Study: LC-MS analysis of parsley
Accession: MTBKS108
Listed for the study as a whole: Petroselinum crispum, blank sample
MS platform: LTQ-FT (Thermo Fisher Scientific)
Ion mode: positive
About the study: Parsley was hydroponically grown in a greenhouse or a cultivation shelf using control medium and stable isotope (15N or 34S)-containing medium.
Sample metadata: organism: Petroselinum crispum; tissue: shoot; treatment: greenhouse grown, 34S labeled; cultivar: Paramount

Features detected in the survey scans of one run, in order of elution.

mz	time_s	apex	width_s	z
538.1267	1544	2.4e4	38	-
358.1705	1550	7.6e4	13	1
358.2069	1550	6.5e4	36	1
680.2234	1554	9.2e4	13	1
663.1974	1554	4.4e4	13	1
183.0861	1554	2.8e4	70	-
394.1705	1563	7.0e4	36	1
400.1460	1578	2.7e4	11	1
383.1446	1580	3.3e4	13	-
424.1070	1586	3.0e4	10	1
358.2068	1588	1.0e5	15	1
330.1756	1588	9.2e4	13	1
351.1049	1588	8.9e4	15	1
335.1310	1588	3.4e4	15	1
313.1491	1588	2.9e4	13	1
268.1389	1592	2.4e4	70	-
408.1496	1603	3.5e4	13	1
282.1546	1609	4.7e4	26	1
183.0860	1609	2.3e4	48	-
538.1268	1618	5.3e4	12	1
314.1444	1634	6.8e4	15	1
183.0863	1643	2.4e4	31	-
241.0539	1653	3.3e4	10	-
352.1599	1655	3.3e4	8	1
241.0542	1657	4.0e4	14	1
239.0583	1657	2.4e4	18	1
350.0903	1659	4.7e4	18	1
352.0860	1661	7.8e4	20	-
284.1703	1661	2.6e4	16	1
382.2069	1665	1.0e5	56	1
414.1966	1665	7.1e4	19	1
321.0945	1672	5.0e4	21	1
334.1495	1672	3.0e4	17	1
603.2255	1672	2.8e4	10	1
448.2175	1680	3.6e4	35	1
427.1263	1682	5.7e4	12	1
445.1369	1682	2.6e4	12	-
282.1546	1686	4.4e4	17	1
267.1437	1688	2.8e4	17	1
284.1702	1688	2.5e4	17	1
363.1647	1703	4.9e4	13	1
380.1913	1703	2.3e4	15	1
394.1706	1705	4.1e4	15	1
414.1967	1705	2.7e4	13	1
330.9984	1712	4.2e4	15	-
614.2437	1718	4.3e4	14	1
395.1311	1722	1.1e5	16	1
432.2072	1722	6.6e4	14	1
379.1572	1722	5.4e4	14	1
357.1753	1722	3.7e4	14	1
512.2334	1728	3.8e4	10	1
354.2120	1730	2.5e4	14	1
363.1647	1730	2.3e4	12	1
409.1103	1736	2.5e4	12	1
372.1861	1738	9.9e4	14	1
416.2123	1738	3.3e4	14	-
520.2385	1740	2.5e4	14	1
399.1858	1742	4.5e4	17	1
457.1912	1744	3.9e4	31	-
462.2542	1744	2.5e4	17	1
320.1338	1746	4.6e4	35	-
468.1862	1746	2.4e4	15	1
330.9983	1748	4.6e4	8	1
342.2120	1748	2.7e4	29	1
364.1963	1753	4.0e4	14	1
512.2486	1753	3.2e4	14	1
580.2807	1757	5.9e4	12	1
601.2102	1757	5.0e4	12	1
608.3121	1757	2.7e4	14	1
428.1759	1761	2.9e4	31	1
166.0858	1769	2.9e4	21	-
530.2592	1773	6.1e4	18	1
166.0860	1775	6.2e4	6	1
581.6077	1775	2.3e4	14	-
166.0863	1779	6.7e4	10	1
576.2284	1779	3.5e4	14	1
528.2436	1781	8.0e4	12	1
166.0857	1781	6.6e4	18	1
526.2278	1781	4.4e4	18	1
460.1810	1781	3.6e4	14	1
616.2594	1781	2.3e4	18	1
594.2750	1783	4.1e4	16	1
662.3013	1783	3.4e4	16	1
547.2495	1785	4.3e4	14	1
490.2280	1785	2.6e4	20	1
581.5932	1785	2.6e4	16	-
526.2089	1785	2.4e4	18	-
382.1705	1787	6.7e4	14	1
334.1494	1789	1.1e5	14	1
314.1807	1796	8.7e4	17	1
342.2121	1796	3.4e4	19	1
378.1756	1796	3.3e4	19	1
774.1697	1798	2.7e4	35	-
372.1862	1802	5.5e4	15	1
286.1315	1802	2.4e4	13	-
325.1311	1806	3.1e4	13	1
328.1599	1808	2.8e4	13	-
370.1706	1813	8.9e4	25	1
335.1335	1813	2.6e4	23	-
580.2265	1823	2.3e4	23	-
532.2234	1825	6.4e4	27	1
446.2232	1825	2.5e4	22	1
746.3806	1829	4.7e4	14	1
329.1595	1829	2.3e4	16	-
401.1472	1831	3.8e4	16	1
526.2119	1831	2.5e4	18	-
183.0863	1831	2.3e4	49	-
418.1740	1833	5.0e4	16	1
372.2226	1835	1.2e5	36	1
365.1207	1835	4.2e4	29	1
220.1179	1837	3.7e4	10	1
327.1648	1839	4.6e4	15	1
345.1947	1839	3.8e4	9	1
423.1836	1841	9.1e4	17	1
401.2016	1841	7.6e4	15	1
497.2227	1843	7.4e4	25	1
514.2492	1843	5.5e4	15	1
482.2232	1843	5.4e4	15	1
347.1698	1843	2.9e4	11	-
479.2123	1843	2.8e4	19	1
624.3073	1844	3.9e4	27	1
450.1604	1848	7.7e4	26	1
220.1180	1850	8.7e4	18	1
882.2871	1850	5.1e4	12	1
478.2492	1852	2.8e4	16	1
476.2335	1854	7.2e4	15	1
504.2649	1854	5.0e4	13	1
497.1628	1854	2.3e4	13	1
746.2345	1857	5.8e4	25	1
428.2124	1861	2.5e4	25	-
370.1706	1863	6.3e4	31	-
364.1964	1863	2.6e4	31	1
480.2438	1863	2.3e4	15	1
298.1495	1865	2.6e4	25	1
468.2075	1867	3.1e4	25	1
425.2015	1867	3.0e4	15	1
492.2649	1869	4.6e4	19	1
366.2121	1871	2.6e4	19	1
368.2277	1874	7.3e4	15	1
457.2277	1874	3.3e4	15	1
364.1600	1878	7.3e4	17	1
506.1866	1882	9.6e4	30	1
413.2015	1888	1.0e5	15	1
430.2281	1888	3.7e4	17	1
548.2172	1897	3.0e4	27	1
492.2649	1899	4.1e4	21	1
342.2120	1901	6.2e4	19	1
314.1808	1901	5.9e4	15	1
386.2019	1901	2.4e4	15	1
504.2075	1907	3.2e4	13	1
339.0921	1907	3.1e4	32	1
332.1339	1912	2.8e4	23	1
668.3332	1922	9.6e4	17	1
696.3644	1922	4.1e4	13	1
689.2626	1922	2.6e4	17	1
480.1709	1924	1.1e5	25	1
368.1914	1924	3.0e4	21	1
466.1554	1927	9.4e4	23	1
413.2016	1933	2.7e4	17	1
323.1700	1937	5.5e4	17	1
626.1915	1937	3.4e4	17	1
404.1947	1937	2.3e4	15	-
369.1576	1939	4.4e4	15	1
382.2072	1939	2.8e4	19	-
414.1970	1939	2.6e4	19	1
467.2099	1943	8.3e4	21	-
548.1643	1945	2.4e4	26	1
496.2387	1951	5.2e4	20	1
410.1392	1953	6.6e4	18	1
408.1435	1953	3.7e4	18	-
477.1239	1953	2.5e4	26	-
386.1656	1961	3.2e4	28	-
480.2438	1963	4.1e4	14	1
474.1731	1967	2.3e4	28	1
371.1913	1971	7.8e4	15	1
466.1920	1971	2.8e4	20	1
206.0449	1971	2.4e4	20	-
347.1701	1973	1.1e5	16	1
393.1731	1973	1.0e5	18	1
710.3596	1975	1.1e5	14	1
468.2076	1975	1.0e5	26	1
498.2547	1975	4.2e4	18	1
581.6414	1975	2.5e4	12	-
611.1607	1978	7.3e4	16	1
724.3025	1978	6.2e4	16	1
715.3149	1978	3.5e4	22	1
385.1260	1978	2.6e4	22	1
526.2485	1978	2.3e4	8	-
738.2453	1985	4.8e4	14	1
536.2912	1987	3.8e4	18	1
270.1547	1990	9.5e4	25	1
253.1282	1990	2.7e4	20	-
291.0840	1990	2.3e4	22	-
520.1660	1992	5.6e4	27	-
298.1859	1994	9.6e4	21	1
354.1182	1994	3.8e4	13	1
712.3598	1996	3.3e4	17	1
471.2071	2000	3.8e4	19	1
378.1757	2004	3.1e4	21	1
339.0921	2009	4.7e4	24	1
